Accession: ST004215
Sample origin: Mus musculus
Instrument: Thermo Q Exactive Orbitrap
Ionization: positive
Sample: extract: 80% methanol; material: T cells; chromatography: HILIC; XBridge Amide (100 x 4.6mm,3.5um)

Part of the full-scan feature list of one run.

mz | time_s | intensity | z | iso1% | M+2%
246.1334 | 288 | 2.6e4 | - | - | -
161.0707 | 288 | 2.4e4 | - | - | -
195.1602 | 290 | 4.8e5 | 1 | 11 | -
284.3306 | 290 | 3.5e5 | 1 | 23 | -
154.0972 | 290 | 5.2e4 | - | - | -
99.0552 | 290 | 5.2e4 | - | - | -
252.1088 | 290 | 3.8e4 | - | - | -
813.6809 | 290 | 3.8e4 | - | - | -
445.2327 | 290 | 3.5e4 | - | - | -
176.1027 | 290 | 2.9e4 | - | - | -
143.1176 | 290 | 2.8e4 | - | - | -
130.1057 | 290 | 2.7e4 | - | - | -
230.1495 | 290 | 2.7e4 | - | - | -
177.1021 | 290 | 2.6e4 | - | - | -
189.1020 | 290 | 2.4e4 | - | - | -
181.1081 | 291 | 4.6e4 | - | - | -
118.0922 | 291 | 3.2e4 | - | - | -
193.1446 | 291 | 3.0e4 | - | - | -
210.1235 | 291 | 2.8e4 | - | - | -
654.3299 | 291 | 2.3e4 | - | - | -
132.1194 | 293 | 1.0e5 | - | - | -
132.0843 | 293 | 8.5e4 | - | - | -
137.0648 | 293 | 4.1e4 | - | - | -
118.1006 | 293 | 2.9e4 | - | - | -
254.1605 | 293 | 2.7e4 | - | - | -
135.1012 | 293 | 2.4e4 | - | - | -
276.1338 | 295 | 5.5e4 | - | - | -
393.1989 | 295 | 4.7e4 | - | - | -
393.1937 | 295 | 4.2e4 | - | - | -
150.1123 | 295 | 3.0e4 | - | - | -
193.1626 | 295 | 2.1e4 | - | - | -
272.1501 | 296 | 4.4e4 | - | - | -
166.0934 | 296 | 3.6e4 | - | - | -
82.0417 | 296 | 3.4e4 | - | - | -
146.1173 | 298 | 2.7e4 | - | - | -
205.1696 | 300 | 7.5e4 | - | - | -
256.2995 | 300 | 6.3e4 | - | - | -
144.0804 | 300 | 4.3e4 | - | - | -
194.1174 | 300 | 3.1e4 | - | - | -
113.1073 | 300 | 2.4e4 | - | - | -
